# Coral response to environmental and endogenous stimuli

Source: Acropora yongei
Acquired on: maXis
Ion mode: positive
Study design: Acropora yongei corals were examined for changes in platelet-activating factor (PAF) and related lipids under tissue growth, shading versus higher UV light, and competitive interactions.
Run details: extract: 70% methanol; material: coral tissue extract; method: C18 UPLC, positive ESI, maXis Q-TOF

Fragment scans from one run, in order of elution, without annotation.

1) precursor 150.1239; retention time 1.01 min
{"x": [94.073, 98.980, 107.071, 108.086, 117.053, 120.082, 134.098, 135.105, 136.114, 150.127], "relInt": [9.6, 7.3, 12.5, 10.1, 10.1, 17.1, 29.9, 100.0, 17.2, 24.6]}

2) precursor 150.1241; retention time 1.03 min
{"x": [91.051, 94.866, 106.066, 118.067, 121.083, 122.095, 134.097, 135.104, 148.114, 150.128], "relInt": [11.6, 12.1, 14.8, 10.9, 13.2, 11.6, 62.0, 100.0, 13.4, 22.5]}

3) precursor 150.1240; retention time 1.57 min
{"x": [108.081, 115.050, 118.063, 134.096, 134.944, 135.104, 136.105, 136.970, 148.115, 150.126], "relInt": [11.6, 11.9, 14.1, 61.1, 15.4, 100.0, 22.8, 11.9, 14.8, 13.0]}

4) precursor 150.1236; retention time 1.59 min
{"x": [94.067, 107.075, 120.081, 120.941, 131.070, 132.086, 134.096, 135.104, 136.109, 150.125], "relInt": [14.9, 20.4, 43.8, 19.2, 18.5, 17.6, 100.0, 100.0, 29.2, 35.3]}

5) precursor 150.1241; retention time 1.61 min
{"x": [89.966, 116.934, 120.080, 122.096, 128.964, 134.095, 135.104, 136.111, 138.950, 148.107], "relInt": [9.8, 10.8, 18.6, 12.3, 8.1, 49.0, 100.0, 17.4, 9.5, 9.5]}

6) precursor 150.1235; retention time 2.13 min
{"x": [91.051, 118.063, 120.081, 121.083, 122.097, 124.013, 134.097, 135.106, 136.101, 137.976], "relInt": [10.5, 11.4, 20.5, 8.7, 9.3, 9.1, 46.9, 100.0, 11.8, 11.2]}

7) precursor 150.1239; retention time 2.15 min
{"x": [103.056, 108.076, 118.069, 120.081, 121.087, 133.085, 134.097, 135.105, 136.110, 150.125], "relInt": [19.0, 16.8, 21.5, 39.6, 18.4, 19.0, 57.9, 100.0, 18.4, 36.7]}

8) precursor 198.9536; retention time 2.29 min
{"x": [116.933, 122.949, 125.940, 134.946, 138.954, 140.959, 156.960, 158.968, 174.971, 176.977], "relInt": [38.4, 22.6, 18.6, 41.8, 65.9, 45.6, 100.0, 41.3, 57.9, 30.7]}

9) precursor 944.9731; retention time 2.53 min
{"x": [166.085, 451.504, 710.801, 726.760, 733.287, 770.182, 806.670, 840.855, 859.645], "relInt": [49.3, 72.5, 91.3, 60.9, 100.0, 73.9, 62.3, 36.2, 23.2]}

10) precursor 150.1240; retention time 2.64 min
{"x": [106.083, 107.077, 116.926, 120.083, 122.095, 134.097, 134.945, 135.103, 136.110, 150.125], "relInt": [13.3, 10.4, 10.8, 19.0, 12.2, 64.7, 12.2, 100.0, 11.1, 27.2]}

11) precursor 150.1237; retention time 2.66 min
{"x": [91.059, 94.059, 107.075, 120.082, 121.081, 124.082, 134.097, 135.105, 136.109, 148.112], "relInt": [11.3, 11.4, 19.8, 36.3, 13.6, 10.8, 45.7, 100.0, 12.3, 9.6]}

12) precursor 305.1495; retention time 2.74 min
{"x": [144.106, 160.117, 196.114, 196.965, 197.921, 232.156, 245.886, 263.911, 281.909, 291.194], "relInt": [93.4, 100.0, 76.3, 75.0, 76.3, 69.8, 72.4, 69.8, 73.7, 71.1]}

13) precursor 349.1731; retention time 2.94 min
{"x": [120.082, 138.062, 154.157, 181.105, 185.053, 219.993, 223.058, 231.113, 231.949, 308.918], "relInt": [95.6, 92.7, 97.1, 91.2, 92.7, 92.7, 94.1, 92.7, 100.0, 100.0]}

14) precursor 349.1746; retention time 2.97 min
{"x": [101.951, 110.077, 116.073, 123.075, 147.021, 151.072, 171.058, 233.991, 237.935, 269.699], "relInt": [75.0, 100.0, 88.2, 76.3, 84.2, 81.5, 73.7, 90.8, 85.5, 76.3]}

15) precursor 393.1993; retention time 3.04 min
{"x": [121.088, 160.092, 205.082, 215.009, 224.175, 239.007, 280.902, 307.071, 312.381, 331.958], "relInt": [90.5, 87.8, 86.4, 83.7, 83.7, 100.0, 83.7, 93.2, 85.1, 90.5]}

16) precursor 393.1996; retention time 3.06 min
{"x": [109.080, 129.106, 141.145, 147.046, 149.024, 261.043, 268.954, 281.109, 326.210, 339.092], "relInt": [80.3, 81.5, 85.5, 88.1, 82.9, 85.5, 100.0, 84.2, 81.5, 84.2]}

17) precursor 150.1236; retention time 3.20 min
{"x": [93.068, 107.082, 115.996, 120.082, 121.084, 122.099, 134.097, 135.104, 136.108, 138.966], "relInt": [7.9, 7.3, 7.3, 32.3, 7.5, 7.6, 47.4, 100.0, 24.8, 8.1]}

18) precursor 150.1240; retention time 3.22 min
{"x": [104.029, 105.070, 117.059, 118.065, 120.080, 134.095, 135.105, 136.110, 138.090, 150.127], "relInt": [9.5, 8.8, 8.7, 8.2, 25.3, 57.4, 100.0, 17.9, 9.2, 23.0]}

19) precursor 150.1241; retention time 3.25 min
{"x": [98.974, 116.062, 116.930, 120.079, 121.091, 134.096, 135.104, 136.108, 148.112, 150.127], "relInt": [5.8, 4.5, 8.6, 18.5, 5.8, 43.4, 100.0, 10.5, 6.3, 5.1]}

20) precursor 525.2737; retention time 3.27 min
{"x": [116.068, 178.004, 203.066, 212.133, 223.029, 242.162, 277.102, 363.149, 387.799, 455.313], "relInt": [94.0, 89.5, 80.6, 94.0, 86.5, 82.1, 79.1, 98.5, 100.0, 82.1]}

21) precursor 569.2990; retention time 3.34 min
{"x": [129.101, 155.080, 243.154, 251.129, 288.109, 337.143, 403.866, 444.263, 546.818, 564.304], "relInt": [100.0, 71.9, 61.8, 70.8, 62.9, 68.5, 62.9, 95.5, 95.5, 65.2]}

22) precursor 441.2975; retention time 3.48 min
{"x": [115.052, 116.071, 185.165, 209.046, 213.162, 239.084, 269.147, 283.869, 305.978, 364.406], "relInt": [14.6, 39.5, 100.0, 15.5, 61.2, 24.9, 15.3, 16.7, 20.8, 15.1]}

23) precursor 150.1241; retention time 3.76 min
{"x": [106.065, 107.068, 108.080, 116.934, 120.079, 122.100, 134.096, 135.104, 136.105, 150.128], "relInt": [9.1, 7.1, 8.7, 6.6, 10.0, 10.0, 57.4, 100.0, 13.3, 14.8]}

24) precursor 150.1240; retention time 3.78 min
{"x": [91.061, 95.070, 116.931, 118.064, 120.081, 121.082, 134.096, 135.103, 136.106, 150.127], "relInt": [6.0, 6.1, 8.2, 9.3, 36.4, 5.8, 43.1, 100.0, 18.5, 28.3]}

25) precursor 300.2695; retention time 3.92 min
{"x": [111.084, 140.143, 185.937, 196.066, 200.931, 207.071, 243.111, 263.735, 264.228, 264.247], "relInt": [18.5, 100.0, 21.1, 18.8, 18.3, 17.7, 23.0, 40.5, 21.6, 21.9]}

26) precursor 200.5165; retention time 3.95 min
{"x": [101.950, 113.968, 122.947, 132.954, 140.959, 156.972, 157.958, 158.969, 174.967, 176.978], "relInt": [31.1, 15.8, 23.5, 17.0, 61.9, 23.8, 17.2, 100.0, 24.0, 18.7]}

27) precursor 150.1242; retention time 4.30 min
{"x": [91.055, 99.034, 107.075, 116.932, 120.080, 134.096, 134.155, 135.104, 136.107, 150.128], "relInt": [10.6, 5.5, 6.6, 8.3, 23.6, 53.2, 4.9, 100.0, 20.9, 13.8]}

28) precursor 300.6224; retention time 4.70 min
{"x": [145.102, 158.044, 205.085, 222.133, 230.118, 233.103, 237.122, 244.135, 253.138, 261.123], "relInt": [56.1, 57.6, 58.3, 60.6, 68.2, 56.1, 53.8, 90.1, 100.0, 57.6]}

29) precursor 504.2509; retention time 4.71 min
{"x": [115.037, 162.019, 192.888, 195.070, 217.080, 223.100, 457.273, 484.215, 486.252, 496.266], "relInt": [79.8, 64.3, 80.9, 89.3, 66.7, 71.4, 66.7, 69.1, 100.0, 82.1]}

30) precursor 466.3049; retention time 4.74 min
{"x": [158.083, 209.133, 213.164, 227.143, 295.203, 295.235, 319.243, 337.253, 338.256, 412.284], "relInt": [41.6, 70.2, 45.1, 59.0, 30.6, 25.0, 45.1, 89.3, 29.0, 100.0]}

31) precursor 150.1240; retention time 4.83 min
{"x": [91.061, 103.053, 107.074, 118.066, 120.080, 134.096, 135.104, 136.107, 137.115, 150.128], "relInt": [4.9, 4.2, 11.1, 6.3, 13.3, 56.7, 100.0, 20.6, 4.6, 25.1]}

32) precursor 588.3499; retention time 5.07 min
{"x": [141.086, 159.113, 184.075, 235.128, 335.145, 346.909, 350.056, 350.234, 371.176, 415.186], "relInt": [10.5, 11.3, 100.0, 11.1, 11.5, 10.4, 13.1, 11.1, 11.3, 12.2]}

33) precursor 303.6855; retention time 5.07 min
{"x": [95.091, 104.108, 113.063, 123.117, 131.004, 177.126, 184.074, 213.925, 244.935, 250.079], "relInt": [18.9, 40.1, 18.9, 19.2, 18.5, 18.5, 100.0, 21.2, 21.2, 19.9]}

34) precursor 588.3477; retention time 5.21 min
{"x": [135.088, 139.009, 165.101, 180.079, 184.075, 185.077, 244.052, 397.222, 432.124, 486.288], "relInt": [19.2, 16.4, 15.6, 15.0, 100.0, 22.5, 16.9, 14.7, 17.2, 14.7]}

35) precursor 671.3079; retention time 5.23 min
{"x": [226.960, 297.120, 365.104, 392.855, 393.250, 431.921, 436.861, 449.776, 546.813, 669.309], "relInt": [100.0, 70.9, 67.1, 64.6, 67.1, 96.2, 67.1, 64.6, 67.1, 88.6]}

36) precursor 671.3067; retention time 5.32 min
{"x": [139.081, 139.121, 173.126, 323.155, 363.168, 413.169, 460.885, 488.213, 506.256, 510.281], "relInt": [78.6, 100.0, 78.6, 100.0, 78.6, 85.7, 91.4, 84.3, 82.9, 78.6]}

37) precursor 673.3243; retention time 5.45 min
{"x": [161.133, 163.063, 163.149, 175.146, 215.183, 241.196, 257.190, 259.206, 277.217, 351.253], "relInt": [51.2, 38.7, 29.1, 33.8, 47.0, 43.8, 49.2, 100.0, 33.0, 40.3]}

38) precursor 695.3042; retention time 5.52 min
{"x": [113.076, 267.120, 279.200, 367.161, 409.191, 415.187, 427.216, 519.253, 540.194, 646.313], "relInt": [100.0, 87.7, 79.4, 90.4, 75.3, 75.3, 69.9, 75.3, 68.5, 76.7]}

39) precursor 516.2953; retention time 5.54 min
{"x": [94.079, 95.089, 104.109, 105.068, 124.997, 161.136, 176.104, 184.075, 185.076, 241.205], "relInt": [7.5, 7.3, 12.0, 7.1, 13.4, 11.5, 7.2, 100.0, 11.9, 7.5]}

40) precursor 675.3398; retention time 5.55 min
{"x": [149.099, 159.113, 161.132, 163.068, 171.117, 175.145, 241.199, 259.206, 351.257, 352.258], "relInt": [30.7, 30.2, 75.5, 29.4, 46.1, 29.6, 69.8, 100.0, 60.9, 35.0]}

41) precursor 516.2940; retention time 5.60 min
{"x": [104.107, 125.004, 174.065, 184.073, 185.079, 231.105, 231.181, 240.104, 333.236, 485.494], "relInt": [29.7, 7.8, 9.5, 100.0, 7.8, 8.5, 7.3, 8.3, 10.7, 9.9]}

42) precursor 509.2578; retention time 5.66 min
{"x": [104.104, 107.969, 114.034, 121.105, 292.167, 307.016, 371.828, 422.825, 449.274, 452.325], "relInt": [86.6, 74.7, 81.3, 88.0, 73.3, 88.0, 100.0, 92.0, 74.7, 76.0]}

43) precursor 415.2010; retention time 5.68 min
{"x": [107.085, 119.085, 120.090, 133.062, 135.083, 136.085, 149.063, 179.047, 211.097, 242.921], "relInt": [24.6, 100.0, 25.6, 19.3, 20.5, 11.4, 11.6, 10.9, 11.4, 10.9]}

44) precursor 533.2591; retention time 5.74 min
{"x": [119.087, 169.086, 180.977, 237.971, 238.103, 259.085, 285.241, 326.041, 356.043, 359.219], "relInt": [79.0, 77.6, 85.5, 100.0, 86.8, 80.3, 77.6, 84.2, 79.0, 82.9]}

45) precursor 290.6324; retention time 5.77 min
{"x": [104.107, 112.994, 124.999, 143.093, 162.949, 181.026, 184.074, 210.969, 240.098, 241.110], "relInt": [39.1, 32.6, 46.8, 29.1, 31.0, 84.7, 100.0, 37.9, 73.2, 33.7]}

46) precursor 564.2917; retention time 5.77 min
{"x": [146.981, 147.984, 201.168, 359.258, 381.240, 382.247, 505.231, 506.229, 507.246, 564.296], "relInt": [100.0, 19.0, 17.7, 32.3, 35.2, 21.1, 71.3, 30.4, 18.7, 24.5]}

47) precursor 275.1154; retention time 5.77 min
{"x": [98.976, 119.085, 131.003, 147.033, 149.012, 156.035, 158.995, 191.021, 203.024, 217.041], "relInt": [33.4, 25.3, 100.0, 24.7, 41.0, 33.2, 28.3, 36.5, 18.1, 22.4]}

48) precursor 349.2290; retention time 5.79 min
{"x": [105.070, 117.069, 121.102, 131.086, 145.101, 147.114, 157.100, 161.134, 173.133, 197.132], "relInt": [64.6, 47.2, 49.4, 100.0, 66.2, 55.6, 51.2, 49.4, 76.1, 50.6]}

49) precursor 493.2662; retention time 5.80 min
{"x": [107.046, 131.088, 133.104, 135.081, 161.134, 179.106, 184.075, 265.097, 277.138, 333.249], "relInt": [8.7, 15.2, 7.5, 7.3, 6.9, 7.5, 100.0, 6.9, 7.0, 10.5]}

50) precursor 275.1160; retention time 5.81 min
{"x": [99.987, 111.018, 112.991, 131.002, 132.008, 147.031, 149.013, 156.038, 177.006, 191.019], "relInt": [26.7, 37.4, 31.6, 82.5, 32.2, 39.6, 47.9, 100.0, 27.9, 35.9]}

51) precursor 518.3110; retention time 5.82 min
{"x": [104.110, 124.995, 135.014, 145.102, 184.074, 259.137, 291.178, 303.151, 308.871, 338.400], "relInt": [23.6, 21.6, 14.8, 14.4, 100.0, 12.8, 13.7, 13.0, 17.3, 13.5]}

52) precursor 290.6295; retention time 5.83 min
{"x": [104.106, 112.992, 125.001, 149.030, 163.024, 180.960, 184.075, 192.957, 210.976, 240.100], "relInt": [55.0, 80.1, 35.8, 25.1, 25.8, 39.1, 100.0, 26.9, 44.7, 35.1]}

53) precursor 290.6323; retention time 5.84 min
{"x": [104.108, 112.993, 124.998, 149.036, 154.940, 167.045, 184.075, 210.971, 229.086, 237.082], "relInt": [63.7, 25.3, 20.4, 22.9, 19.1, 18.0, 100.0, 27.1, 19.8, 19.1]}

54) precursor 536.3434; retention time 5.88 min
{"x": [104.108, 132.103, 133.103, 158.081, 175.108, 178.107, 349.859, 365.193, 373.236, 533.265], "relInt": [100.0, 55.7, 13.9, 13.1, 13.9, 31.8, 15.7, 17.1, 17.5, 15.3]}

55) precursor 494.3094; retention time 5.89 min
{"x": [104.109, 124.998, 139.114, 181.084, 184.075, 185.035, 202.126, 388.183, 456.206, 476.316], "relInt": [46.6, 13.8, 14.0, 13.4, 100.0, 13.4, 13.4, 16.0, 13.8, 16.0]}

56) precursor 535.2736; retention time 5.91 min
{"x": [104.108, 105.111, 132.100, 179.108, 250.114, 276.139, 291.160, 367.024, 373.199, 373.236], "relInt": [100.0, 61.3, 93.7, 73.9, 58.6, 58.6, 85.6, 58.6, 59.5, 61.3]}

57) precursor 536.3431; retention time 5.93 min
{"x": [104.107, 132.100, 141.055, 178.105, 270.081, 333.159, 341.177, 351.245, 366.913, 492.373], "relInt": [100.0, 54.2, 7.6, 7.2, 8.0, 7.5, 7.4, 7.4, 8.2, 8.6]}

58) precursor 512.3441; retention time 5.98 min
{"x": [104.106, 105.109, 111.116, 132.104, 193.083, 278.180, 293.949, 318.873, 365.154, 387.036], "relInt": [100.0, 45.3, 51.8, 84.0, 76.7, 44.5, 45.3, 46.0, 46.0, 47.5]}

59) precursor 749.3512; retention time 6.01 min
{"x": [131.016, 187.071, 279.214, 311.197, 339.144, 356.355, 389.232, 406.162, 455.234, 479.262], "relInt": [90.6, 76.6, 79.7, 93.7, 100.0, 92.2, 92.2, 76.6, 81.3, 73.5]}

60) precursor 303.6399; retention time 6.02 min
{"x": [95.095, 104.111, 104.999, 124.999, 158.041, 162.950, 181.026, 184.073, 191.036, 240.103], "relInt": [15.6, 25.5, 22.7, 35.5, 16.7, 22.1, 22.3, 100.0, 23.8, 44.4]}
